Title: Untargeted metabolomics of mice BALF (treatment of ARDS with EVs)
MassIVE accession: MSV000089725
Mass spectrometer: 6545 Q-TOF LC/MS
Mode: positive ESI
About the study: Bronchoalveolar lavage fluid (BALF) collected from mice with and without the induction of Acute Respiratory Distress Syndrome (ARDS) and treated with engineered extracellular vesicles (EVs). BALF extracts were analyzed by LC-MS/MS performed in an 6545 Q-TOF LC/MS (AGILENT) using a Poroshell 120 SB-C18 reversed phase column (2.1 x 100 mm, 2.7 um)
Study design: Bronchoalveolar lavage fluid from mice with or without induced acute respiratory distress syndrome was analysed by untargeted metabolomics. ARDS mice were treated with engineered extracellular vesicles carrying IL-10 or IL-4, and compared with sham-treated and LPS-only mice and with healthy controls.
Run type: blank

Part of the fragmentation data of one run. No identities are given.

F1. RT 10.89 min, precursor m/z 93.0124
60.9863 13
61.0289 11
75.0044 5
84.9587 6
90.9951 5
93.0117 100

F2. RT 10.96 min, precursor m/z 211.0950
65.0271 1
135.0010 2
162.0180 2
162.9774 1
178.9550 1
178.9791 6
179.0130 5
179.0629 4
179.0760 2
179.1037 1
192.9361 5
193.0464 10
194.0531 2
211.0934 100

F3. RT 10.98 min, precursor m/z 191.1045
83.0145 34
84.9597 100
87.0294 22
103.0100 25
108.0802 15
115.9482 19
146.9610 29
148.1114 25
158.9205 17
159.0509 45
162.8987 24
170.9332 82
172.9309 14
191.1049 39

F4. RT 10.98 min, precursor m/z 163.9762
72.9327 10
87.9679 8
101.0058 12
101.9376 13
115.9638 9
117.9690 19
131.9495 53
131.9627 33
132.0267 9
132.9567 8
133.0365 12
146.0055 8
146.0435 15
163.9758 100

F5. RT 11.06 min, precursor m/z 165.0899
55.9331 5
56.9419 41
68.9813 26
74.9523 5
86.9533 58
88.9678 100
100.9316 82
101.0076 42
103.0143 16
116.9278 4
117.0288 12
132.9026 6
132.9566 6
133.0232 4

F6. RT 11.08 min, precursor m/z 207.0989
57.0667 40
58.9579 61
84.9578 88
95.0507 59
98.9754 35
100.9683 46
101.0153 57
128.9686 46
144.9161 54
150.0197 41
151.0393 41
160.9664 39
162.8952 45
207.1008 100

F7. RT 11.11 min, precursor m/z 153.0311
84.9593 5
88.9520 19
93.0321 4
102.9504 11
103.0005 6
103.0709 6
116.9850 22
120.9787 50
121.0033 5
122.9675 7
133.0228 8
134.9381 4
135.0288 19
153.0333 100

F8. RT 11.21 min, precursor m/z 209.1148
84.9581 54
87.0248 100
122.0761 66
130.9689 55
130.9875 69
144.9352 58
144.9746 48
158.9907 60
162.9469 39
162.9707 68
164.9435 43
180.9384 33
190.9663 70
191.0397 26

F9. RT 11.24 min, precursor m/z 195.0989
84.9601 11
116.9853 44
130.9657 64
156.9453 11
161.9793 4
162.9910 86
163.0369 9
163.9756 14
176.9535 6
176.9925 5
177.0327 13
177.0927 5
185.9283 11
195.0979 100

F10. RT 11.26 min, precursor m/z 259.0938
84.9582 100
91.0517 10
132.9035 13
175.0452 15
178.9792 14
192.9289 12
194.9338 44
195.1167 16
212.9151 11
213.9440 15
227.0485 22
235.9128 11
240.9343 14
241.0539 15

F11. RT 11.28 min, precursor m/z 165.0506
56.9417 41
68.9821 36
86.9529 33
87.0177 4
88.9683 100
97.9583 2
100.9320 63
101.0085 37
103.0145 4
116.9919 7
117.0289 11
132.9587 6
133.0224 6
147.0368 6

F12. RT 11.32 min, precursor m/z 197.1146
84.9589 32
88.9684 36
105.0298 21
119.0833 25
122.0926 20
132.9012 100
133.0239 43
133.1004 32
133.9305 26
139.9598 20
148.9648 29
150.9094 23
150.9653 32
179.1410 22

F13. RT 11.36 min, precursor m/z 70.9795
70.9804 100
71.0475 50

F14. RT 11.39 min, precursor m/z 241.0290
84.9561 55
100.0927 80
141.9747 80
162.9032 25
172.9922 100
176.9107 36
176.9767 17
182.9189 20
190.9346 52
191.0260 49
192.9809 22
195.0712 15
197.0614 47
222.9306 58

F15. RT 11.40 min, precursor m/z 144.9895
60.0793 17
81.9588 8
83.9279 10
84.9604 73
88.9087 7
98.9840 4
101.0064 8
114.9676 24
126.9676 10
127.0387 4
128.9669 15
130.9476 24
135.9503 10
144.9915 100

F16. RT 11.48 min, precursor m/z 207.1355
58.0623 34
70.9805 68
82.9614 57
84.9589 100
126.9593 77
127.9420 66
156.9679 53
157.0513 59
161.9188 43
174.9667 43
175.0274 39
178.9552 38
188.9470 54
207.1332 38

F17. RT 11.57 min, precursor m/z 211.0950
84.9597 7
131.0826 13
138.0300 4
155.0712 8
178.9612 17
179.0302 7
179.1276 4
185.9630 9
192.9409 10
193.0471 27
193.0818 11
194.0459 10
201.9602 5
211.0949 100

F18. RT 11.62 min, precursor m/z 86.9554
55.0001 30
56.9409 28
59.0053 100
68.9811 78
69.0958 19
81.9627 76
82.0074 4
84.9546 41

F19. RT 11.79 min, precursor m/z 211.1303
84.9595 51
97.1011 51
100.9949 33
122.0593 34
128.9617 55
134.9689 56
147.0390 51
160.9202 33
161.0247 100
164.9326 32
178.9598 86
179.0933 48
190.9401 62
196.0726 32

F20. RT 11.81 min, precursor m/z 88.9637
55.9331 24
56.9421 100
56.9611 21
60.9730 16
60.9869 55
71.9302 37
78.9986 13

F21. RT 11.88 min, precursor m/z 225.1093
61.0382 65
84.9617 38
95.0079 50
126.9601 31
146.0255 26
146.9594 34
160.9391 30
161.0172 75
165.0887 25
172.9359 100
183.8978 21
192.9413 31
206.9139 24
225.1083 43

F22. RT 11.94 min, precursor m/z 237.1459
55.0522 73
84.9595 80
96.9363 62
117.9318 67
119.0503 60
123.1143 72
146.9728 68
160.8985 74
186.9712 100
190.9428 61
192.9412 95
204.9575 55
218.9341 93
219.0760 49

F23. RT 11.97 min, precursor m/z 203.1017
82.9620 11
84.9585 13
97.0990 10
121.0002 15
122.9674 31
123.1175 20
136.9854 11
138.9637 21
150.9928 10
152.9777 100
154.9824 21
166.9933 14
170.9421 16
170.9899 21

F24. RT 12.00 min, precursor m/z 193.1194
84.9579 52
85.0260 16
86.9736 19
109.1011 22
113.0757 13
129.0007 11
129.0150 27
131.0092 100
132.0905 13
132.9227 10
141.9153 12
146.9563 12
161.0194 36
193.1184 36

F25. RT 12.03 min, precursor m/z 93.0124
60.9865 1
61.0291 17
61.0598 1
74.9997 2
84.9598 24
90.9951 1
93.0126 100

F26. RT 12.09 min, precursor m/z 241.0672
96.0870 40
122.0299 96
122.9586 51
123.0822 31
131.9956 100
139.1149 37
146.9384 45
165.0750 53
184.8885 75
190.9422 49
191.9401 39
200.8991 46
208.8934 33
220.1281 74

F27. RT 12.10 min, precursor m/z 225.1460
84.9584 71
85.9464 25
119.0874 27
130.9959 26
147.9583 33
160.9539 37
160.9870 35
164.9408 52
165.0161 26
188.9654 60
192.9375 66
193.0081 26
204.8961 38
225.1481 100

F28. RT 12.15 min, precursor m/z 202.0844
142.1177 2
152.1490 1
167.1415 9
170.0424 4
184.0675 4
185.1556 26
185.1685 13
185.2103 2
202.0843 100

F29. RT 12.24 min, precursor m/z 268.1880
203.9216 8
205.0091 4
234.9487 8
235.8908 6
235.9495 18
236.0941 2
236.1633 3
236.9494 26
236.9976 3
237.0357 5
250.9154 5
251.1606 7
260.9808 8
268.1893 100

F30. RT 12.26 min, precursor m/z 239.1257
84.9601 31
105.0335 100
105.0717 22
155.0174 13
160.9409 18
162.9756 13
163.0735 38
173.9383 17
188.9850 12
193.0009 22
207.0945 29
207.9556 14
210.9599 12
239.1271 13

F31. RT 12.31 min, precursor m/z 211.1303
125.0861 1
137.0316 1
144.1336 7
178.9584 5
178.9798 3
179.0633 9
179.0999 2
183.0340 3
193.0460 7
203.0132 2
211.1303 100

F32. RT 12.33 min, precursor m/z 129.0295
56.9419 13
83.0069 2
84.9588 5
85.0213 2
97.0024 20
100.9320 18
100.9915 1
109.0261 7
112.9630 4
129.0298 100

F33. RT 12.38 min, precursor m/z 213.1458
70.9783 16
95.0849 18
122.9872 23
138.0902 15
148.9519 22
150.9619 29
151.9200 31
164.9775 15
167.0019 16
177.0302 33
194.9058 20
194.9895 19
198.1188 15
213.1456 100

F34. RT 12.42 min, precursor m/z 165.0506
56.9413 33
57.0194 7
68.9815 51
86.9534 51
88.9677 100
100.9317 66
101.0083 32
101.9375 5
103.0148 17
105.0667 5
117.0297 12
132.9592 7
133.0257 7
155.9731 5

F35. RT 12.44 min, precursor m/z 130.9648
84.9596 100
86.9476 5
86.9713 11
88.9530 6
102.9288 5
102.9440 10
102.9961 6
130.9622 50

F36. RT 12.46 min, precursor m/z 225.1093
57.0676 17
81.0678 56
84.9601 51
91.0522 38
123.1170 19
160.9367 45
160.9717 34
161.0205 51
161.0806 15
165.0251 18
173.0053 71
193.0028 38
206.9036 52
225.1106 100

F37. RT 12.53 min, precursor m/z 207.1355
59.0460 58
70.9795 75
82.9502 47
84.9602 90
123.0248 62
128.0855 100
129.0009 66
148.9557 44
156.9661 56
156.9940 50
170.9348 54
175.0238 64
175.0708 55
207.1337 92

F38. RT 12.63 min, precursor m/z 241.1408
81.0716 12
95.0105 8
123.0449 6
132.9822 14
152.0633 12
162.9177 11
164.9391 16
172.9545 8
190.9939 8
191.9423 17
195.0720 9
209.0574 100
209.1162 14
222.9868 15

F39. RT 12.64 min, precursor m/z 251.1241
102.9442 3
188.9754 2
204.9595 6
204.9866 8
205.0733 1
215.0507 3
218.0156 2
219.0142 7
219.0924 2
219.1351 2
232.9586 2
233.9907 2
235.0976 6
251.1247 100

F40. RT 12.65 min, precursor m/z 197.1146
95.0837 4
132.9562 13
148.9689 4
164.0317 2
164.9412 2
164.9570 9
164.9779 4
165.0487 5
179.0293 14
179.0668 2
179.1040 3
179.1457 2
179.1805 5
197.1136 100

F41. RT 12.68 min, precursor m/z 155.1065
56.9656 5
57.0357 4
62.9796 7
64.9969 13
75.0009 6
76.9961 16
90.9022 12
90.9752 6
92.9918 11
95.0078 100
95.0613 3
106.9537 10
123.0026 25
124.9618 8

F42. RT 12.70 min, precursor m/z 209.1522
83.0156 37
84.9584 100
91.0550 33
104.9617 40
119.0081 56
132.9718 61
137.9387 35
144.9910 40
146.0045 45
152.8850 30
164.9465 33
177.0539 39
190.9391 29
209.1540 64

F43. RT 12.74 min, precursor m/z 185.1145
53.0368 23
55.0519 34
71.0495 45
84.9584 24
95.0845 26
106.9742 28
110.0342 25
120.9529 41
121.0051 59
134.9591 35
135.0203 100
136.9839 42
140.9770 34
143.9502 50

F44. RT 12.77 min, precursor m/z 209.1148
57.0678 58
83.0826 15
84.9597 100
90.9757 33
129.9969 7
153.0647 13
160.1025 23
160.9663 31
164.9390 24
172.9680 40
172.9947 6
176.9618 42
190.9363 34

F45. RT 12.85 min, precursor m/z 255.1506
83.0839 53
97.1006 25
156.9587 30
190.9784 31
197.9202 30
222.9272 29
222.9676 59
222.9948 100
223.0893 23
223.9540 37
238.1145 27
238.8943 28
239.1207 30
239.9599 21

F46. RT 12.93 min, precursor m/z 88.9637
55.9343 38
56.9416 53
57.0690 79
60.9568 11
60.9863 100
71.9295 11
71.9383 4
72.9375 15
84.9560 17
86.9519 19
86.9674 3

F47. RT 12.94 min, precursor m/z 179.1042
58.9588 88
68.9806 100
70.9812 62
93.0193 86
101.0088 100
102.9724 43
116.9282 48
117.0312 66
121.9595 49
131.0061 59
146.9361 50
147.0379 52
150.9637 87
161.0195 50

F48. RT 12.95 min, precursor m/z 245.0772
84.9594 100
113.0230 48
123.0982 17
135.1186 19
153.0025 40
159.0108 29
170.8593 23
178.9245 27
180.9502 39
180.9659 18
198.9126 28
203.1044 29
224.9094 30
228.2238 54

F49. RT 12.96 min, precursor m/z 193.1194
57.0681 3
85.9457 3
116.9616 4
133.0149 5
160.9524 11
160.9839 2
161.0196 20
162.0624 6
175.0266 2
177.0998 4
179.0254 5
183.2158 3
184.1052 4
193.1175 100

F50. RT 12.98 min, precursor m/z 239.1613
59.0486 80
88.9779 70
95.0841 63
97.0599 42
105.0298 100
123.1133 37
160.0368 37
163.0807 39
163.9342 70
179.0687 41
194.8829 56
206.9491 44
207.9882 59
224.9718 40

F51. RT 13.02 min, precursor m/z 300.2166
74.0944 52
109.1000 43
135.1143 39
169.0374 31
176.1450 37
205.1382 31
220.2124 41
227.1469 47
235.9714 45
244.9236 100
256.9219 43
258.0809 48
267.8800 31
284.1985 41

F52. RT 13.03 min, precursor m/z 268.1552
77.0361 42
84.9602 66
85.1006 36
146.0497 32
171.0183 39
179.8992 37
190.9425 77
192.9370 100
205.9586 44
218.9352 43
221.9906 33
222.0846 35
235.9584 54
249.9102 35

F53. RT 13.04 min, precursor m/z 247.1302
84.9578 72
86.0964 19
102.9708 23
138.9705 30
140.9164 100
173.0233 24
178.9774 18
189.9227 19
198.0877 24
204.9595 19
211.0006 44
214.9132 21
214.9585 17
229.2557 20

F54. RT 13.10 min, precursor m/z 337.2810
68.9924 7
125.0212 11
152.9834 7
180.1355 100
181.1339 9
245.0070 8
254.8691 9
273.0375 7
277.1418 7
291.0476 10
302.1593 7
305.0517 8
305.1677 7
305.2410 9

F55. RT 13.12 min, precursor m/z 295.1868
113.0562 10
197.1510 5
230.8900 17
230.9983 6
234.9852 4
248.9927 6
262.9163 17
262.9558 10
263.0027 13
263.1258 4
263.9677 5
272.0509 6
277.1458 5
295.1874 100

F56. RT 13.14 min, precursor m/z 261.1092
84.9601 13
95.0847 6
114.9671 13
131.9710 10
134.9410 11
152.9275 10
162.9767 8
182.9986 5
200.9374 6
200.9819 13
213.0224 10
216.9226 10
222.8495 7
261.1122 100

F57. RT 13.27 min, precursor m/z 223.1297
71.0822 29
139.1077 11
149.0238 100
156.9220 18
172.9548 21
174.9078 13
186.9726 17
190.9617 19
191.0302 18
191.0491 15
193.0479 22
200.1200 19
204.8984 26
223.1268 48

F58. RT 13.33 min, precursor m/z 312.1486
217.1096 5
247.9252 3
266.1436 3
267.1963 2
279.9324 8
279.9511 7
279.9930 3
281.0532 10
290.6837 8
294.1123 4
294.2075 3
295.1385 2
297.9859 3
312.1474 100

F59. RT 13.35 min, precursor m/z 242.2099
84.9593 3
85.1003 2
178.9789 4
183.0147 4
195.0183 5
209.9489 9
209.9788 5
210.1872 2
210.9430 4
210.9844 2
225.0028 2
225.1487 3
225.9505 7
242.2113 100

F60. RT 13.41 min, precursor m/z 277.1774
204.1298 5
243.1570 9
244.8796 6
244.9201 20
244.9716 6
245.0083 9
245.0279 5
245.1108 13
245.1617 10
246.0508 9
249.1868 5
259.0298 6
259.9490 5
277.1749 100

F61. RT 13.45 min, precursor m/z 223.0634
71.0484 5
84.9583 9
93.0709 5
123.0437 5
128.9701 4
147.1187 11
149.0238 22
161.9958 6
162.9090 9
170.9337 5
172.9539 4
186.9695 4
190.9771 4
207.0323 100

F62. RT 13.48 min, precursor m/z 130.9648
71.0477 6
84.9595 100
86.9566 6
86.9737 8
99.0058 5
102.9324 6
102.9971 3
121.9673 13
130.9634 35

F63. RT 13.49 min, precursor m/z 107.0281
75.0016 8
77.0172 9
84.9597 6
89.0153 10
89.0585 6
92.9691 8
102.9716 9
107.0280 100

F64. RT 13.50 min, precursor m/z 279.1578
60.0782 20
71.0482 28
80.9496 22
84.9583 69
169.0552 22
170.9223 39
177.0492 17
188.9660 17
192.8890 16
214.9145 100
233.0656 19
242.9451 29
260.9510 17
260.9733 17

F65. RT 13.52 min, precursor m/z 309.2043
227.1386 2
244.9158 2
258.9667 2
262.9468 4
276.9408 8
276.9972 4
277.0254 2
277.9201 4
277.9689 8
278.0250 3
291.9986 2
292.0734 3
294.0540 2
309.2021 100

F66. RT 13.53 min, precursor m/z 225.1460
56.9655 9
73.0453 24
81.0669 14
84.9589 11
118.0732 13
127.0729 21
166.9417 22
174.9519 15
177.8835 32
178.9473 18
192.0401 18
209.0289 88
210.1225 10
225.1489 100

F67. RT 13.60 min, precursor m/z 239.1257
59.0472 100
73.0449 30
84.9581 43
129.0135 48
137.0717 27
137.0960 99
161.1349 47
163.0764 38
174.9395 66
174.9846 35
188.9408 45
208.9085 33
210.9320 35
221.1673 35

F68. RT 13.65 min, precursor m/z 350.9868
67.0552 53
95.0479 49
111.0055 73
139.0343 59
171.0017 96
216.9765 100
228.1521 93
247.2012 75
269.1067 60
269.1732 69
307.1812 59
318.9476 55
319.1837 64
333.1995 48

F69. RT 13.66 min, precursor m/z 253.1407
58.9590 46
91.0517 47
136.0596 53
174.9518 35
189.0724 51
189.9605 50
190.1286 34
193.0818 40
216.9459 32
220.9090 37
221.0386 32
234.9756 32
235.0951 48
253.1439 100

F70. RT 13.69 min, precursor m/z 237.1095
57.0691 16
67.0533 8
84.9589 4
107.0460 8
128.9648 6
149.0224 45
154.9706 4
160.9033 8
163.0375 100
169.0554 11
172.9797 9
190.0661 11
207.0681 4
219.1296 7

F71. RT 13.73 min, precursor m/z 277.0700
57.0686 51
84.9603 44
115.0746 49
150.9503 42
163.0728 58
180.9576 58
181.9215 55
211.0958 63
212.8752 50
212.9821 73
213.9445 95
226.9060 100
227.0094 75
227.0938 71

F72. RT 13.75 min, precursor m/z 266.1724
162.9163 8
186.1210 12
202.0395 2
230.9780 4
231.1561 3
233.9633 5
234.9491 20
234.9807 8
248.9679 2
249.1051 2
249.2063 35
249.2532 2
250.1685 4
266.1723 100

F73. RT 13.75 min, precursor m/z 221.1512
90.9772 3
108.9767 3
163.0781 1
170.9783 2
174.9670 3
188.9350 1
188.9879 3
189.0277 2
189.9178 2
204.1648 2
205.0484 1
212.9429 6
221.1517 100

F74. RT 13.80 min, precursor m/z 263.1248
55.0156 35
84.9585 100
85.1012 31
88.9516 25
93.0676 22
124.9368 32
154.9488 42
173.0479 96
185.0122 21
186.9054 22
198.9407 87
237.0201 41
247.0150 43
263.1219 42

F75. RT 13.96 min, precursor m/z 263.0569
84.9602 100
95.0856 37
104.9615 19
105.0695 16
147.0370 19
149.0013 40
156.8866 49
186.8973 40
198.9150 16
198.9397 93
199.1174 16
213.0073 19
215.2186 20
244.9922 20

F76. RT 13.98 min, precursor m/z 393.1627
225.1505 32
269.1797 29
313.2040 83
315.1236 11
317.1588 6
328.9413 8
331.1230 8
333.1983 9
333.9897 8
344.9998 9
346.9705 9
361.1318 13
361.1983 8
393.1645 100

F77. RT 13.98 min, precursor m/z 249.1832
88.9780 9
128.9824 14
147.1162 10
161.0943 15
165.1244 7
177.1096 5
185.0729 4
193.1259 12
202.9342 7
205.0744 14
217.9348 13
220.1265 9
236.8527 17
249.1797 100

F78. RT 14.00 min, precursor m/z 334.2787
243.1575 2
270.0871 6
288.9217 5
299.0562 11
300.0602 6
302.9306 4
303.0147 2
316.2639 4
317.0725 9
317.1910 2
317.2202 3
318.0442 2
318.9304 2
334.2827 100

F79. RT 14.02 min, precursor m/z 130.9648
83.1116 7
84.9592 100
86.9721 18
87.0996 3
87.9428 3
102.9968 6
113.0918 10
130.9648 69

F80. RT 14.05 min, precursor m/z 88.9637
56.9418 23
57.0691 100
60.9858 44
86.9513 29
86.9731 11

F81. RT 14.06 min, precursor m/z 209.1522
84.9595 57
93.0676 64
107.0849 72
128.9659 55
130.9486 48
135.1189 31
144.9121 33
149.1288 39
156.9547 28
176.9635 100
178.9370 35
180.9271 41
190.9645 36
191.1741 38

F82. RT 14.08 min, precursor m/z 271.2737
220.9572 6
227.1973 2
238.9660 3
239.0629 7
239.2282 2
240.2287 2
251.0256 3
252.9000 2
252.9868 2
253.1807 3
253.9530 2
254.1811 3
254.7885 2
271.2733 100

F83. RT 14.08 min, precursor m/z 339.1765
123.0426 2
147.0739 2
209.1488 2
291.0005 4
305.0694 2
306.8875 1
306.9374 3
306.9937 3
307.1494 2
307.1839 2
308.0333 1
321.1231 2
321.2054 4
339.1776 100

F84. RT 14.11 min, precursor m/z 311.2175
84.9585 18
85.0631 20
97.0998 17
135.0442 19
152.9292 15
161.0956 46
181.0118 16
193.1203 25
232.9697 20
233.7954 14
251.1617 16
260.9760 24
293.2038 21
311.2179 100

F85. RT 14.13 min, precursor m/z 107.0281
60.9838 3
77.0178 7
88.9644 2
89.0157 10
89.0413 1
92.9546 1
97.9732 8
107.0277 100

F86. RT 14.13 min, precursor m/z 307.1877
198.8898 4
210.9126 3
214.9152 15
228.9650 4
232.9195 6
233.0057 8
243.9229 6
249.0177 3
257.9510 4
261.1728 7
261.2183 7
261.9035 6
268.9126 7
307.1866 100

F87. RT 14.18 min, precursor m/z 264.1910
60.0806 3
150.0612 4
202.0646 2
213.8652 2
218.0039 4
231.8880 6
231.9635 8
232.1920 2
232.8865 4
232.9163 6
232.9600 7
246.0175 5
247.2230 4
264.1929 100

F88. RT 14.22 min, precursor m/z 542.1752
83.0199 4
86.0944 4
173.0822 7
266.1348 3
280.1583 10
288.1136 6
311.1522 4
436.1937 4
459.5505 8
463.2465 4
472.8838 6
488.2756 6
510.1906 4
542.1711 100

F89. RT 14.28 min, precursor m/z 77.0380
51.0205 72
51.0279 15
59.0300 100

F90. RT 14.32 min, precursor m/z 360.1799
60.0814 7
80.0485 3
202.0760 6
253.1423 4
304.0880 3
325.2677 5
328.0840 4
328.1996 4
329.0232 3
329.0779 10
329.1716 5
343.2143 8
352.0991 3
360.1794 100

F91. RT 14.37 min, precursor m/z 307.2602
84.9549 48
125.0218 27
132.9007 31
151.0742 34
160.9886 61
163.0743 46
203.1431 26
205.0154 45
226.9890 29
244.9798 26
251.0214 100
256.9182 27
259.0259 25
307.2581 88
